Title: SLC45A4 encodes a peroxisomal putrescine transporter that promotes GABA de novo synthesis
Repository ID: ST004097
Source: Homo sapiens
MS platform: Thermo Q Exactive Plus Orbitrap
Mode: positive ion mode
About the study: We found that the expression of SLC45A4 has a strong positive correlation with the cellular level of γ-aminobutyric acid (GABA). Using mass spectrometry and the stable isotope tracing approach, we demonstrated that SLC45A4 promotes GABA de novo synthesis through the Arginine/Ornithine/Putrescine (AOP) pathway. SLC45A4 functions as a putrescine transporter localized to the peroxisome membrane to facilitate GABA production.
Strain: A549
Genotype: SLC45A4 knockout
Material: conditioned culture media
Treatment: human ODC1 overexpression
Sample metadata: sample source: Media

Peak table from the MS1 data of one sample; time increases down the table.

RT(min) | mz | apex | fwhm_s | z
16.37 | 216.123 | 3.9e4 | 15 | -
16.38 | 184.118 | 8.5e4 | 137 | -
16.38 | 196.097 | 7.8e4 | 157 | -
16.38 | 371.252 | 6.2e4 | 40 | -
16.38 | 281.048 | 4.0e4 | 3 | -
16.38 | 206.028 | 4.3e4 | 22 | -
16.38 | 186.953 | 4.1e4 | 11 | -
16.38 | 281.159 | 3.9e4 | 5 | -
16.39 | 244.191 | 1.5e5 | 219 | -
16.39 | 341.252 | 1.0e5 | 150 | -
16.39 | 211.097 | 7.4e4 | 43 | -
16.39 | 238.092 | 5.4e4 | 148 | -
16.39 | 207.159 | 4.4e4 | 9 | -
16.39 | 240.990 | 4.3e4 | 17 | -
16.39 | 240.925 | 4.0e4 | 9 | -
16.39 | 256.264 | 4.9e4 | 25 | -
16.41 | 202.144 | 6.6e4 | 318 | -
16.41 | 206.102 | 4.2e4 | 13 | -
16.41 | 228.160 | 3.9e4 | 2 | -
16.41 | 180.159 | 3.8e4 | 10 | -
16.41 | 198.185 | 4.2e4 | 15 | -
16.41 | 181.134 | 3.9e4 | 20 | -
16.42 | 214.988 | 4.1e4 | 6 | -
16.43 | 227.089 | 4.1e4 | 15 | -
16.43 | 185.081 | 4.0e4 | 5 | -
16.44 | 173.081 | 3.9e4 | 5 | -
16.44 | 142.086 | 5.7e4 | 175 | -
16.45 | 97.040 | 1.6e5 | 574 | -
16.45 | 151.087 | 4.7e4 | 6 | -
16.45 | 433.284 | 4.2e4 | 11 | -
16.45 | 186.953 | 4.0e4 | 9 | -
16.45 | 213.148 | 4.6e4 | 13 | -
16.46 | 171.102 | 7.7e4 | 136 | -
16.46 | 276.196 | 4.6e4 | 74 | -
16.46 | 197.128 | 4.5e4 | 82 | -
16.47 | 214.983 | 4.4e4 | 46 | -
16.47 | 150.091 | 4.2e4 | 14 | -
16.48 | 193.123 | 4.2e4 | 8 | -
16.48 | 144.928 | 4.2e4 | 6 | -
16.49 | 473.301 | 4.0e4 | 3 | -
16.49 | 252.189 | 4.0e4 | 2 | -
16.50 | 156.102 | 8.0e4 | 205 | -
16.50 | 111.081 | 7.9e4 | 135 | -
16.50 | 326.254 | 5.1e4 | 72 | -
16.50 | 451.288 | 5.0e4 | 23 | -
16.50 | 302.196 | 4.3e4 | 19 | -
16.50 | 183.113 | 4.0e4 | 2 | -
16.50 | 236.149 | 3.9e4 | 7 | -
16.50 | 208.935 | 6.1e4 | 158 | -
16.52 | 227.175 | 4.7e4 | 91 | -
16.52 | 166.052 | 4.0e4 | 4 | -
16.53 | 242.175 | 1.2e5 | 187 | -
16.53 | 429.275 | 3.9e4 | 3 | -
16.53 | 182.139 | 3.9e4 | 5 | -
16.54 | 216.160 | 4.6e4 | 14 | -
16.54 | 112.076 | 6.2e4 | 180 | -
16.54 | 186.149 | 3.8e4 | 4 | -
16.55 | 328.145 | 6.7e4 | 152 | -
16.55 | 376.211 | 4.8e4 | 14 | -
16.55 | 241.105 | 4.7e4 | 33 | -
16.55 | 181.122 | 4.0e4 | 10 | -
16.56 | 271.079 | 1.4e5 | 145 | -
16.56 | 209.129 | 7.9e4 | 278 | -
16.56 | 85.040 | 7.5e4 | 131 | -
16.56 | 606.369 | 4.9e4 | 3 | -
16.56 | 268.176 | 4.2e4 | 2 | -
16.56 | 233.079 | 3.8e4 | 2 | -
16.57 | 195.114 | 7.5e4 | 10 | -
16.57 | 255.207 | 3.9e4 | 14 | -
16.57 | 211.096 | 6.9e4 | 12 | -
16.58 | 214.988 | 4.9e4 | 10 | -
16.58 | 123.117 | 4.3e4 | 31 | -
16.58 | 200.023 | 3.9e4 | 8 | -
16.59 | 223.154 | 1.3e5 | 213 | -
16.59 | 107.071 | 1.3e5 | 185 | -
16.59 | 301.205 | 1.1e5 | 357 | -
16.59 | 415.278 | 1.0e5 | 125 | -
16.59 | 155.107 | 6.5e4 | 164 | -
16.59 | 296.170 | 5.2e4 | 32 | -
16.59 | 176.092 | 4.8e4 | 81 | -
16.59 | 194.139 | 4.1e4 | 17 | -
16.59 | 227.089 | 3.9e4 | 9 | -
16.60 | 153.091 | 6.5e4 | 156 | -
16.60 | 187.144 | 3.8e4 | 5 | -
16.60 | 89.072 | 1.6e5 | 625 | -
16.61 | 206.129 | 3.9e4 | 11 | -
16.61 | 476.307 | 1.3e5 | 342 | -
16.61 | 210.097 | 1.2e5 | 149 | -
16.61 | 228.144 | 9.8e4 | 177 | -
16.61 | 186.149 | 4.1e4 | 4 | -
16.61 | 201.123 | 4.1e4 | 4 | -
16.61 | 336.202 | 4.1e4 | 15 | -
16.61 | 120.102 | 4.0e4 | 6 | -
16.61 | 205.087 | 3.8e4 | 2 | -
16.62 | 371.252 | 5.9e4 | 90 | -
16.62 | 214.180 | 4.3e4 | 3 | -
16.64 | 606.369 | 4.0e4 | 5 | -
16.65 | 186.953 | 3.9e4 | 7 | -
16.66 | 84.045 | 4.0e4 | 14 | -
16.66 | 97.065 | 5.9e4 | 178 | -
